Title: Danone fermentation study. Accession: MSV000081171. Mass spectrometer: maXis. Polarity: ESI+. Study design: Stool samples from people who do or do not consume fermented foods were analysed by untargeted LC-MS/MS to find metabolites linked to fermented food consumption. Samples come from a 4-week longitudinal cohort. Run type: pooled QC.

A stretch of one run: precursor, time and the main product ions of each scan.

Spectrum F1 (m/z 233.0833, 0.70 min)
major, above 30% of base peak: 233.080
moderate, 5-30%: 197.017, 105.032, 106.038, 215.029, 116.996, 181.996, 179.002
minor, below 5%: 95.050, 167.930, 213.997, 223.009, 229.998

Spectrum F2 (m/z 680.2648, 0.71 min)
major, above 30% of base peak: 365.135, 337.103
moderate, 5-30%: 366.136, 338.109, 367.143, 339.114

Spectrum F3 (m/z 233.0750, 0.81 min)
major, above 30% of base peak: 233.078
moderate, 5-30%: 209.058, 215.028, 169.137, 133.091, 193.931
minor, below 5%: 117.002, 186.967, 179.004, 198.013, 216.887, 154.931, 210.979, 230.980, 105.031

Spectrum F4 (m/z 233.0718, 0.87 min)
major, above 30% of base peak: 209.067, 215.023, 150.960, 105.033, 218.073, 207.063
moderate, 5-30%: 228.986, 158.930, 170.916, 140.981, 132.998, 164.933, 210.955, 211.938, 147.008

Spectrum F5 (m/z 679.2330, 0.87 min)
major, above 30% of base peak: 365.137, 337.103
moderate, 5-30%: 366.133, 338.112, 406.020, 570.020, 613.995
minor, below 5%: 493.539, 361.972, 367.148, 626.388, 83.021, 337.036, 410.816

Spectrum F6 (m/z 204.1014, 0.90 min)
major, above 30% of base peak: 204.104
moderate, 5-30%: 176.104, 158.010, 162.971, 178.976, 161.024, 81.071, 176.070, 178.108, 131.050, 175.105, 157.968, 196.063
minor, below 5%: 101.947, 123.104

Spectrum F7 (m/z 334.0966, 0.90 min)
major, above 30% of base peak: 149.060
moderate, 5-30%: 105.035, 150.064, 334.095, 239.124
minor, below 5%: 151.100

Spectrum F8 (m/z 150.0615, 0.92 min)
major, above 30% of base peak: 105.034, 150.063
moderate, 5-30%: 131.935, 121.066, 96.050, 106.035, 144.981

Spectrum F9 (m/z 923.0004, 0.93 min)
major, above 30% of base peak: 923.014, 789.986, 677.974
moderate, 5-30%: 565.957, 319.931, 321.930, 229.924, 247.929, 545.958, 299.922, 361.941, 675.965, 433.948, 657.954, 790.988, 185.943, 256.968, 250.914, 321.886, 236.956, 454.940
minor, below 5%: 245.933

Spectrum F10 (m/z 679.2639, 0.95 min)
major, above 30% of base peak: 365.137, 337.104
moderate, 5-30%: 366.136
minor, below 5%: 365.086, 526.987

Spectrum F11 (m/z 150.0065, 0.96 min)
major, above 30% of base peak: 105.033
moderate, 5-30%: 106.038, 122.019, 132.002, 77.029, 79.905, 104.986

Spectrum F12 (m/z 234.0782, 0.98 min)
major, above 30% of base peak: 215.029, 216.026, 209.967, 212.011, 170.918

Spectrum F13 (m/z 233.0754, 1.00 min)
major, above 30% of base peak: 233.079
moderate, 5-30%: 197.011, 105.035, 96.087, 117.003, 157.994, 180.953, 215.033, 218.068, 77.038, 185.870, 209.072

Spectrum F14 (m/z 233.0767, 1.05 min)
major, above 30% of base peak: 233.079
moderate, 5-30%: 105.035, 169.093, 209.066, 215.023
minor, below 5%: 197.014, 207.050, 198.936, 181.042, 170.973, 160.986

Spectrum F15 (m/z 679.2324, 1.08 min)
major, above 30% of base peak: 365.135, 337.108
moderate, 5-30%: 366.139, 338.114
minor, below 5%: 466.799, 632.708

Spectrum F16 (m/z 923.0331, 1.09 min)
major, above 30% of base peak: 789.986, 677.975
moderate, 5-30%: 565.956, 433.943, 245.942, 678.959, 229.920, 337.107, 566.965, 790.981, 454.940, 321.916, 789.463, 750.469, 248.920, 657.956, 319.930, 453.944, 342.911, 545.952, 431.950, 807.983

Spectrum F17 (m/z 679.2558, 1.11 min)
major, above 30% of base peak: 365.136, 337.102
moderate, 5-30%: 338.114, 366.139

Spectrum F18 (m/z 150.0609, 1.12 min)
major, above 30% of base peak: 105.033, 150.063
moderate, 5-30%: 106.036, 130.967, 80.994, 110.007, 124.024, 130.995, 85.034, 104.009, 104.998

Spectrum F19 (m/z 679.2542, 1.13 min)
major, above 30% of base peak: 365.136, 337.103
moderate, 5-30%: 366.142, 338.114, 365.093, 542.905, 367.141, 620.895
minor, below 5%: 493.018

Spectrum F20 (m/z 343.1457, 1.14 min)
major, above 30% of base peak: 163.076, 105.034
moderate, 5-30%: 164.080, 341.262, 311.978, 185.087, 136.929, 204.074
minor, below 5%: 106.039, 165.077, 295.090, 191.019, 243.851, 284.951, 300.089, 149.062

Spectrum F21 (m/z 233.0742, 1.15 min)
major, above 30% of base peak: 233.077
moderate, 5-30%: 209.067, 105.033, 218.074, 215.029, 221.067, 199.001
minor, below 5%: 154.997, 176.942, 218.051, 163.081, 215.121, 180.008, 206.082, 194.939, 197.010, 217.106

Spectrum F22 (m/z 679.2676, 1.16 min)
major, above 30% of base peak: 365.136, 337.108
moderate, 5-30%: 366.138, 338.104
minor, below 5%: 476.822, 367.146, 165.073, 215.022

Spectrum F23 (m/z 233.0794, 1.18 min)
major, above 30% of base peak: 233.077, 215.020
moderate, 5-30%: 209.065, 206.077, 197.012, 178.998, 209.784, 220.034, 217.117, 213.972, 121.060, 191.022, 160.992, 181.036, 227.968, 216.026

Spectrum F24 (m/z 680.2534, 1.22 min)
major, above 30% of base peak: 365.136
moderate, 5-30%: 337.106, 366.136, 338.115, 367.141, 158.883
minor, below 5%: 249.058, 369.913, 135.083, 105.031

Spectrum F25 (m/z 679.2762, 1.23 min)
major, above 30% of base peak: 365.136, 337.104, 366.140
moderate, 5-30%: 338.107, 507.087, 471.538, 500.407
minor, below 5%: 466.986, 642.627, 367.853, 637.529

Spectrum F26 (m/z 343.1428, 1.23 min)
major, above 30% of base peak: 163.075
moderate, 5-30%: 105.032, 164.077
minor, below 5%: 262.878, 149.051, 99.042

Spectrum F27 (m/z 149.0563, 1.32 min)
major, above 30% of base peak: 149.060
moderate, 5-30%: 105.034
minor, below 5%: 93.869, 106.036, 121.972, 132.002, 123.963

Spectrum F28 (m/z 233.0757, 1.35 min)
major, above 30% of base peak: 233.078
moderate, 5-30%: 105.030, 105.045, 172.114, 183.031, 205.017, 209.033, 131.005, 167.019, 214.981, 158.926, 106.030
minor, below 5%: 112.992, 197.014, 155.069, 215.024

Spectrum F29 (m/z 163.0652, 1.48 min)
major, above 30% of base peak: 105.035
moderate, 5-30%: 117.947, 134.957, 139.979

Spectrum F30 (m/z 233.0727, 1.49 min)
major, above 30% of base peak: 105.035, 209.063, 207.057, 161.952, 191.067, 197.006, 180.008
moderate, 5-30%: 191.034, 209.953, 215.032, 188.986, 220.965

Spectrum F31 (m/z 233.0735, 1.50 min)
major, above 30% of base peak: 233.077
moderate, 5-30%: 105.030, 215.021, 209.065, 200.996, 218.071, 214.963, 163.033, 210.953, 213.924, 199.156, 197.013, 197.130

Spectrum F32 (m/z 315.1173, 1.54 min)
major, above 30% of base peak: 149.060
moderate, 5-30%: 150.063, 105.033

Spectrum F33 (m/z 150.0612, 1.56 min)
major, above 30% of base peak: 150.064, 105.035, 132.003
moderate, 5-30%: 126.999, 104.010, 106.029

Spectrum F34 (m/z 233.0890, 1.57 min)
major, above 30% of base peak: 202.149, 197.009, 160.988, 201.003, 218.065, 230.930, 189.994, 215.021, 209.065, 198.014, 163.068

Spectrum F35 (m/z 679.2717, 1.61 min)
major, above 30% of base peak: 365.135, 337.106
moderate, 5-30%: 366.143, 338.108, 614.216
minor, below 5%: 287.047, 630.809, 243.252, 448.301, 515.913, 585.574, 127.073, 365.188, 426.033, 600.365

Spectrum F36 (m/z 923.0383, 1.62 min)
major, above 30% of base peak: 789.991, 677.980, 247.933
moderate, 5-30%: 565.959, 790.987, 175.988, 545.956, 299.926, 248.921, 250.914, 229.927, 259.948, 321.925, 453.981, 675.988, 657.966, 563.976, 655.974, 291.938, 411.938, 236.960, 208.802

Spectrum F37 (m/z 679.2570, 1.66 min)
major, above 30% of base peak: 365.136, 337.105
moderate, 5-30%: 366.140, 367.142
minor, below 5%: 337.349, 354.862, 581.498

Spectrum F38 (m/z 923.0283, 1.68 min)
major, above 30% of base peak: 789.990, 677.979, 321.926
moderate, 5-30%: 565.958, 545.960, 453.949, 250.911, 247.934, 657.970, 319.933, 789.931, 229.920, 339.940, 790.990, 563.961, 249.909, 655.975, 566.971, 245.930, 337.105, 679.000, 431.954

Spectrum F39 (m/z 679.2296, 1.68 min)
major, above 30% of base peak: 365.136, 337.105
moderate, 5-30%: 366.137, 338.106, 367.145, 539.064, 307.875
minor, below 5%: 136.930, 474.860, 478.137, 578.588

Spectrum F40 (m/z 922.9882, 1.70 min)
major, above 30% of base peak: 677.978, 789.988, 321.929, 565.954
moderate, 5-30%: 678.976, 250.911, 791.000, 433.941, 453.947, 344.939, 657.956, 259.930, 247.931, 254.978, 362.928, 413.941, 769.982, 341.941, 456.946, 236.960, 454.933, 545.961

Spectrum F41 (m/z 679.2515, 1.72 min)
major, above 30% of base peak: 365.136, 337.104
moderate, 5-30%: 366.137, 338.107, 637.538
minor, below 5%: 520.128, 558.923, 535.749

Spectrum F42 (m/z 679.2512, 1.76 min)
major, above 30% of base peak: 365.136, 337.107
moderate, 5-30%: 366.140, 338.110
minor, below 5%: 367.144, 332.232

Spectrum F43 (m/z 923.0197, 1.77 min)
major, above 30% of base peak: 923.016, 789.991, 677.977, 565.960
moderate, 5-30%: 321.934, 247.933, 453.955, 433.947, 451.947, 678.969, 319.931, 545.962, 790.991, 250.908, 808.017, 566.947, 675.982, 245.931, 341.914, 454.943, 411.944, 534.664

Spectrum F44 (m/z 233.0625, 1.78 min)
major, above 30% of base peak: 105.031
moderate, 5-30%: 186.930, 179.004, 197.011, 180.968, 192.948, 215.021

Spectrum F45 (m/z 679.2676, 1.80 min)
major, above 30% of base peak: 365.138, 337.105
moderate, 5-30%: 366.140, 338.108, 299.202
minor, below 5%: 242.994

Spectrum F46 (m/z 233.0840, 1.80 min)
major, above 30% of base peak: 209.063, 218.072, 197.008, 160.992, 180.040, 105.031, 223.070, 149.945, 209.773, 207.057, 186.947, 211.976, 161.991
moderate, 5-30%: 194.952, 191.022, 215.026, 220.805

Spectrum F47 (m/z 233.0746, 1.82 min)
major, above 30% of base peak: 233.077
moderate, 5-30%: 105.033, 219.997, 218.069
minor, below 5%: 77.041, 97.059, 149.938, 209.063, 227.963, 176.949, 161.046, 126.084, 204.020, 163.067, 197.013, 215.934, 209.933

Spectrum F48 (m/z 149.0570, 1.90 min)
major, above 30% of base peak: 149.059
moderate, 5-30%: 105.031
minor, below 5%: 130.010, 105.002, 77.036, 134.981

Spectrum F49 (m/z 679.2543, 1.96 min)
major, above 30% of base peak: 365.137
moderate, 5-30%: 337.107, 366.139
minor, below 5%: 365.093, 338.110

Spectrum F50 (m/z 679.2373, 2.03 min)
major, above 30% of base peak: 365.135, 337.106, 366.140
moderate, 5-30%: 367.137, 338.109, 519.255, 105.029, 381.057, 637.532
minor, below 5%: 507.692, 368.936, 605.482, 510.439, 560.333, 638.048, 484.180, 405.024, 556.758, 478.169

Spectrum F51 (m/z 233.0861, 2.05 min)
major, above 30% of base peak: 218.066, 105.033, 106.038, 209.070, 215.025, 200.007, 213.000, 135.078, 149.941
moderate, 5-30%: 210.937, 197.020, 117.002, 179.003

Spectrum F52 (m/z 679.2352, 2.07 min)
major, above 30% of base peak: 365.136, 337.107
moderate, 5-30%: 366.144, 338.107, 367.143

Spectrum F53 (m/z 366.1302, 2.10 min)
major, above 30% of base peak: 285.195, 357.215, 362.823, 290.886, 339.891, 210.043, 304.043, 310.870, 243.097, 361.869, 354.961

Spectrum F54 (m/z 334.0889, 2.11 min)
major, above 30% of base peak: 149.060
moderate, 5-30%: 105.037, 150.063, 197.011, 208.945
minor, below 5%: 227.200, 151.094, 180.005, 334.091

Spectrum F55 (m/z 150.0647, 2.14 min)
major, above 30% of base peak: 105.032, 150.062
moderate, 5-30%: 132.003, 132.060, 138.950, 122.018, 128.018

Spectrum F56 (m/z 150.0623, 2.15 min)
major, above 30% of base peak: 150.063, 105.034
moderate, 5-30%: 78.046, 120.035, 137.082, 86.993

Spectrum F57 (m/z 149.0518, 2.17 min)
major, above 30% of base peak: 105.033
moderate, 5-30%: 126.998, 121.095
minor, below 5%: 83.941

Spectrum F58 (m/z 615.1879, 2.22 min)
major, above 30% of base peak: 337.104
moderate, 5-30%: 338.108, 301.073, 271.030
minor, below 5%: 339.108

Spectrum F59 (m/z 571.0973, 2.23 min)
major, above 30% of base peak: 301.073
moderate, 5-30%: 293.013, 302.074
minor, below 5%: 279.087

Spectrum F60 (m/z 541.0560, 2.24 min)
major, above 30% of base peak: 271.031, 156.011
moderate, 5-30%: 272.034, 273.027
minor, below 5%: 157.016

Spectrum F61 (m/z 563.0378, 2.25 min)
major, above 30% of base peak: 293.014
moderate, 5-30%: 271.031, 363.010, 294.015, 344.999, 156.011, 295.012, 272.033, 279.087

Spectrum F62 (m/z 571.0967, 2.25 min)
major, above 30% of base peak: 301.073
moderate, 5-30%: 293.013, 302.076, 303.070, 295.013

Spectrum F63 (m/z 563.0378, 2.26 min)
major, above 30% of base peak: 293.013
moderate, 5-30%: 271.031, 294.013, 363.013, 295.008, 311.020, 156.011, 272.037
minor, below 5%: 273.027, 344.991
